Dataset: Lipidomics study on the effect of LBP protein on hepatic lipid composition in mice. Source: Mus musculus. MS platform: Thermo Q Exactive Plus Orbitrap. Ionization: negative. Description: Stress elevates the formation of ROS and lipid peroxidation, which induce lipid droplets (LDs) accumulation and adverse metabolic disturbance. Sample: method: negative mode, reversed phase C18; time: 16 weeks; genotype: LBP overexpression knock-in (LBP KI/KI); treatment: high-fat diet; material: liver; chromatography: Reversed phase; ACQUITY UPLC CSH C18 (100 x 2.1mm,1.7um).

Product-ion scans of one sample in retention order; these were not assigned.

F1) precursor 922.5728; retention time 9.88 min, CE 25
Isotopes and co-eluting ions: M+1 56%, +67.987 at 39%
<mz_values>88.986 89.022 112.984 294.857 423.767 502.719 664.238</mz_values>
<intensity_values>0.147 0.115 1.000 0.050 0.057 0.051 0.052</intensity_values>

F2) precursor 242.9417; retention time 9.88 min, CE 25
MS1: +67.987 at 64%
<mz_values>110.023 146.959 174.954 200.054 225.149</mz_values>
<intensity_values>0.034 0.290 1.000 0.029 0.031</intensity_values>

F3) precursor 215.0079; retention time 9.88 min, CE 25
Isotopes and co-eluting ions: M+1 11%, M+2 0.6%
<mz_values>215.008 215.057</mz_values>
<intensity_values>1.000 0.009</intensity_values>

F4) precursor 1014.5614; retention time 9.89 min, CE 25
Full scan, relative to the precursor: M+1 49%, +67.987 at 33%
<mz_values>112.984 180.972</mz_values>
<intensity_values>1.000 0.082</intensity_values>

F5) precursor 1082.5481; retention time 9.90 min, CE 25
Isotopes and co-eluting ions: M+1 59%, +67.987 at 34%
<mz_values>112.984 136.908 180.972 248.899 248.959</mz_values>
<intensity_values>1.000 0.022 0.104 0.043 0.066</intensity_values>

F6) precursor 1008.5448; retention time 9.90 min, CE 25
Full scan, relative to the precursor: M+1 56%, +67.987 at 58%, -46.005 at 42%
<mz_values>104.952 110.927 118.965 146.959 174.954 188.044 963.498</mz_values>
<intensity_values>0.022 0.025 0.060 0.348 1.000 0.021 0.023</intensity_values>

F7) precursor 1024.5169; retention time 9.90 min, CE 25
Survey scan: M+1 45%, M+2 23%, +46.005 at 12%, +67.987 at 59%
<mz_values>95.988 102.947 145.940 146.937 190.926 241.013 275.309 396.932 406.381 887.561 888.563</mz_values>
<intensity_values>0.053 0.458 0.087 1.000 0.449 0.058 0.057 0.046 0.050 0.104 0.199</intensity_values>

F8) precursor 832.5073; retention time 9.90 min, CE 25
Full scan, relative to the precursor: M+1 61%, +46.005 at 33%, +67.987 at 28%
<mz_values>104.940 178.208 255.230 303.232 329.246 397.842 546.282 553.440 622.758 671.960 764.515 832.503</mz_values>
<intensity_values>0.164 0.173 0.513 0.252 1.000 0.192 0.201 0.176 0.183 0.214 0.789 0.296</intensity_values>

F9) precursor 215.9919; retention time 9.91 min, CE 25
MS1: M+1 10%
<mz_values>144.007 215.991</mz_values>
<intensity_values>0.021 1.000</intensity_values>

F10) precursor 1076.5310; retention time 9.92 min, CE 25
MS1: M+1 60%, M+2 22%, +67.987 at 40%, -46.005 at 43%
<mz_values>144.894 146.959 174.954 201.930 218.008 242.941 957.619</mz_values>
<intensity_values>0.026 0.159 1.000 0.027 0.025 0.119 0.027</intensity_values>

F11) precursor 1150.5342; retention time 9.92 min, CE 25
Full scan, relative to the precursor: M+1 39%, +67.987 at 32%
<mz_values>75.956 109.965 112.984 136.908 180.897 180.971 248.898 248.958 287.076 348.315 1030.522</mz_values>
<intensity_values>0.053 0.050 1.000 0.066 0.101 0.204 0.098 0.200 0.061 0.054 0.062</intensity_values>

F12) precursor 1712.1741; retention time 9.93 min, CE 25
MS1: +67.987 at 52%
<mz_values>79.471 85.725 87.649 88.913 90.130 90.951 97.685 139.453 168.041 168.264 277.173 283.234 283.267 301.537 327.231 327.275 356.326 357.070 391.704 508.338 801.976 818.566 819.564</mz_values>
<intensity_values>0.032 0.028 0.027 0.031 0.029 0.040 0.034 0.031 0.041 0.039 0.032 0.083 0.403 0.113 0.806 0.043 0.034 0.035 0.029 0.118 0.032 1.000 0.044</intensity_values>

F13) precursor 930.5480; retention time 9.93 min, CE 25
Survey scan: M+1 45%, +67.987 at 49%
<mz_values>79.955 94.924 96.958 152.157 612.885</mz_values>
<intensity_values>0.052 0.034 1.000 0.032 0.039</intensity_values>

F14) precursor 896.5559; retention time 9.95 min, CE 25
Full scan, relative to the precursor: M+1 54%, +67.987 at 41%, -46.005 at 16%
<mz_values>110.934 112.984 144.888 263.722 265.986 463.671 552.889 788.807</mz_values>
<intensity_values>0.039 1.000 0.056 0.048 0.054 0.053 0.044 0.045</intensity_values>

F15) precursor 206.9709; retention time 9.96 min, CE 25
<mz_values>118.991 121.028 162.981 164.894 206.971</mz_values>
<intensity_values>0.143 0.032 1.000 0.037 0.449</intensity_values>

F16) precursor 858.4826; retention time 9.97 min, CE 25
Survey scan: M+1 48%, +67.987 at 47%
<mz_values>112.984 259.240 268.122 281.214 281.248 303.231 329.247 418.273 436.282 475.572 722.509 790.519</mz_values>
<intensity_values>0.045 0.052 0.039 0.038 0.119 1.000 0.210 0.045 0.087 0.038 0.661 0.139</intensity_values>

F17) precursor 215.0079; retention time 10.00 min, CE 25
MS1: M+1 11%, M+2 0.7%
<mz_values>214.959 214.969 215.008 215.046 215.056 215.127</mz_values>
<intensity_values>0.008 0.005 1.000 0.006 0.006 0.006</intensity_values>

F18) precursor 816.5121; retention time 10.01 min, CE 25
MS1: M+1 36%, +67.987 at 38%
<mz_values>215.875 259.241 279.230 303.231 329.249 462.294 748.525 756.554</mz_values>
<intensity_values>0.055 0.077 0.123 1.000 0.401 0.180 0.712 0.090</intensity_values>

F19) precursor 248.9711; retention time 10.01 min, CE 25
<mz_values>112.984 136.908 180.911 248.971</mz_values>
<intensity_values>1.000 0.030 0.208 0.860</intensity_values>

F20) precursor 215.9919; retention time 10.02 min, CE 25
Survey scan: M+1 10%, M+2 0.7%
<mz_values>144.007 215.992</mz_values>
<intensity_values>0.022 1.000</intensity_values>

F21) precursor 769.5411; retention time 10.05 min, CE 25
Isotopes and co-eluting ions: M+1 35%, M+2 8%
<mz_values>110.091 113.023 181.992 255.231 256.235 281.245 393.024 719.538 769.545</mz_values>
<intensity_values>0.041 0.077 0.043 1.000 0.414 0.199 0.046 0.400 0.804</intensity_values>

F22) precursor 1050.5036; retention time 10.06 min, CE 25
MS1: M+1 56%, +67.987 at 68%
<mz_values>112.984 114.080 136.907 168.030 180.971 248.898 248.958 694.519 786.507</mz_values>
<intensity_values>1.000 0.032 0.039 0.043 0.192 0.067 0.237 0.043 0.040</intensity_values>

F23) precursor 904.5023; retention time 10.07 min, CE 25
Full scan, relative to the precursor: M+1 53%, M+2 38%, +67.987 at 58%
<mz_values>102.955 112.984 170.943 697.199</mz_values>
<intensity_values>1.000 0.135 0.064 0.076</intensity_values>

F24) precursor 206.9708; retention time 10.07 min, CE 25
<mz_values>118.991 121.028 162.981 164.894 206.971</mz_values>
<intensity_values>0.130 0.025 1.000 0.029 0.448</intensity_values>

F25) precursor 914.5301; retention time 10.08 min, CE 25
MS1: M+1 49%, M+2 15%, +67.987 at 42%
<mz_values>112.984 136.908 180.971</mz_values>
<intensity_values>1.000 0.022 0.087</intensity_values>

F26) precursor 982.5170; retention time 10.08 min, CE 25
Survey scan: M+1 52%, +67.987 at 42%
<mz_values>112.984 127.116 136.908 147.972 168.042 180.971 248.898 248.958 507.418</mz_values>
<intensity_values>1.000 0.021 0.045 0.023 0.021 0.083 0.037 0.082 0.022</intensity_values>

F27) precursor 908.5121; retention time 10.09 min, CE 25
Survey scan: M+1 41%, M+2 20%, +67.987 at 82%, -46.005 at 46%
<mz_values>118.965 146.959 168.040 174.954 337.664 431.727 463.934 654.226</mz_values>
<intensity_values>0.082 0.382 0.065 1.000 0.066 0.052 0.066 0.055</intensity_values>

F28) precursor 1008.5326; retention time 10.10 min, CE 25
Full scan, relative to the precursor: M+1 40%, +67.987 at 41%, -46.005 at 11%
<mz_values>87.050 112.984 136.908 173.898 180.896 180.971 231.085 248.959 431.328 483.700 524.858 527.369 723.955</mz_values>
<intensity_values>0.025 1.000 0.036 0.023 0.037 0.101 0.026 0.069 0.025 0.022 0.026 0.024 0.025</intensity_values>

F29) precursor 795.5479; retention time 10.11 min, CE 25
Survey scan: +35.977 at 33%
<mz_values>107.028 110.930 146.151 154.138 255.231 256.235 264.708 281.246 282.250 410.673 437.658 745.554 795.557</mz_values>
<intensity_values>0.062 0.072 0.071 0.073 0.368 0.218 0.064 1.000 0.606 0.068 0.078 0.705 0.223</intensity_values>

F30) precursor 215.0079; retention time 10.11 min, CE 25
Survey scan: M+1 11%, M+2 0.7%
<mz_values>214.958 215.008 215.127</mz_values>
<intensity_values>0.009 1.000 0.005</intensity_values>

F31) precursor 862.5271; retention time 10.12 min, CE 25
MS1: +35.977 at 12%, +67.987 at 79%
<mz_values>102.955 117.894 127.877 230.226 255.230 310.782 760.107</mz_values>
<intensity_values>1.000 0.032 0.039 0.045 0.045 0.040 0.036</intensity_values>

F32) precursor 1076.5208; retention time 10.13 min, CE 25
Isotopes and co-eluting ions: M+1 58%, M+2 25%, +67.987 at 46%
<mz_values>81.888 96.858 110.928 111.069 112.984 132.167 132.828 180.897 180.971 208.002 248.899 248.957 322.837 417.768 600.458 740.204 834.304 887.546 975.833</mz_values>
<intensity_values>0.043 0.042 0.041 0.045 1.000 0.041 0.041 0.092 0.179 0.050 0.075 0.235 0.044 0.047 0.054 0.057 0.056 0.050 0.049</intensity_values>

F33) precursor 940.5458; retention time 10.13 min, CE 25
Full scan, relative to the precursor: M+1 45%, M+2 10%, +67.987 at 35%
<mz_values>112.984 180.971</mz_values>
<intensity_values>1.000 0.095</intensity_values>

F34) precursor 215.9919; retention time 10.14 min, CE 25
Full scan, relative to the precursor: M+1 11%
<mz_values>144.007 215.991</mz_values>
<intensity_values>0.021 1.000</intensity_values>

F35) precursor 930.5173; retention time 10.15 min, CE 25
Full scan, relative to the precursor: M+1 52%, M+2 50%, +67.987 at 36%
<mz_values>98.027 102.955 112.984 168.033 361.723 406.337 416.879 433.218 583.982 589.186 799.434</mz_values>
<intensity_values>0.067 1.000 0.189 0.071 0.073 0.076 0.071 0.076 0.070 0.065 0.083</intensity_values>

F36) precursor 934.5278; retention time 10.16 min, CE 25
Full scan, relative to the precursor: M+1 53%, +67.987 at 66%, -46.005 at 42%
<mz_values>118.964 146.959 174.954</mz_values>
<intensity_values>0.035 0.326 1.000</intensity_values>

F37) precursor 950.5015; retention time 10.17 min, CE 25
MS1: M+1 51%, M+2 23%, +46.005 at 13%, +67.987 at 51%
<mz_values>102.947 110.934 146.937 190.927 281.235 537.322</mz_values>
<intensity_values>0.338 0.032 1.000 0.434 0.026 0.038</intensity_values>

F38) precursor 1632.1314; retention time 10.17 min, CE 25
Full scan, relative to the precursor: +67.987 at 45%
<mz_values>112.984 255.231 281.247 301.531 744.549</mz_values>
<intensity_values>1.000 0.052 0.166 0.022 0.127</intensity_values>

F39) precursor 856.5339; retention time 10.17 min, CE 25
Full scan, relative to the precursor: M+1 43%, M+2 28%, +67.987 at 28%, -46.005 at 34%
<mz_values>78.957 79.955 96.958 168.041 224.067 259.241 260.245 283.262 284.266 285.268 303.231 304.234 305.237 508.335 509.340 510.345 794.574 795.570 796.573</mz_values>
<intensity_values>0.026 0.033 0.781 0.073 0.034 0.070 0.051 0.479 0.292 0.054 1.000 0.799 0.134 0.055 0.070 0.024 0.025 0.344 0.317</intensity_values>

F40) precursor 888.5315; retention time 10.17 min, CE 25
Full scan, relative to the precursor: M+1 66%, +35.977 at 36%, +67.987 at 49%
<mz_values>78.923 96.958 116.948 126.903 128.958 255.232 281.247 282.351 382.323 727.770 744.549</mz_values>
<intensity_values>0.107 0.261 0.117 0.461 1.000 0.149 0.657 0.110 0.119 0.142 0.318</intensity_values>

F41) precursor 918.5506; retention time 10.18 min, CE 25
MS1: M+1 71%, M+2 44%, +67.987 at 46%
<mz_values>126.903 130.982 148.151 158.977 434.123</mz_values>
<intensity_values>0.098 0.442 0.060 1.000 0.055</intensity_values>

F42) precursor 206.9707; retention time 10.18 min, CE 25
<mz_values>118.991 121.027 162.981 164.894 206.971</mz_values>
<intensity_values>0.165 0.026 1.000 0.021 0.483</intensity_values>

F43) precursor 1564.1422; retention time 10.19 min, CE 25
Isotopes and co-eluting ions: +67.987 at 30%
<mz_values>82.728 125.324 168.040 174.376 255.231 281.211 281.246 301.545 480.309 569.413 744.551 744.703 804.569 1028.712</mz_values>
<intensity_values>0.023 0.021 0.020 0.020 0.298 0.042 1.000 0.086 0.052 0.020 0.707 0.034 0.040 0.021</intensity_values>

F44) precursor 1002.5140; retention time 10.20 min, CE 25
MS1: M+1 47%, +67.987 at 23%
<mz_values>82.987 90.932 102.947 142.023 146.937 146.960 155.086 168.035 174.954 190.926 242.942 758.911 802.466</mz_values>
<intensity_values>0.065 0.063 0.065 0.054 0.155 0.110 0.064 0.065 1.000 0.091 0.071 0.059 0.066</intensity_values>

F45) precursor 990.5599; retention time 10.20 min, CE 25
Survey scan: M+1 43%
<mz_values>112.984 119.847 134.004 141.133 180.971 276.979</mz_values>
<intensity_values>1.000 0.037 0.034 0.037 0.092 0.039</intensity_values>

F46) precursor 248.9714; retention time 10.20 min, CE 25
<mz_values>112.984 248.971</mz_values>
<intensity_values>0.033 1.000</intensity_values>

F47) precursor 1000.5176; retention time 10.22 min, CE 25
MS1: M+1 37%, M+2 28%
<mz_values>102.947 131.853 146.937 190.927 473.322 583.783 967.044</mz_values>
<intensity_values>0.384 0.068 1.000 0.408 0.070 0.069 0.076</intensity_values>

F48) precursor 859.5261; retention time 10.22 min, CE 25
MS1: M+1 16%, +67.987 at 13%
<mz_values>208.882 283.268 284.270 285.269 303.230 304.234 305.236 306.004 306.239 306.759 327.230 328.235 473.739 480.306 481.308 695.602 790.532 791.539</mz_values>
<intensity_values>0.069 0.537 0.377 0.074 0.154 0.188 0.165 0.068 0.078 0.067 0.881 0.632 0.064 0.101 0.096 0.064 0.106 1.000</intensity_values>

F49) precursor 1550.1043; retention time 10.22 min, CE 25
<mz_values>80.469 144.882 154.381 199.395 263.605 283.264 327.228 375.600 492.257 790.532 1049.167</mz_values>
<intensity_values>0.184 0.243 0.190 0.220 0.208 0.393 1.000 0.235 0.230 0.709 0.232</intensity_values>

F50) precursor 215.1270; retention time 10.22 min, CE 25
<mz_values>214.958 215.008 215.046 215.056 215.126</mz_values>
<intensity_values>0.009 1.000 0.006 0.006 0.006</intensity_values>

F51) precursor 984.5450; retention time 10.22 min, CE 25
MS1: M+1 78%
<mz_values>138.845 146.959 158.937 164.923 168.030 174.954 212.992 283.998 690.132</mz_values>
<intensity_values>0.029 0.321 0.030 0.027 0.028 1.000 0.045 0.029 0.035</intensity_values>
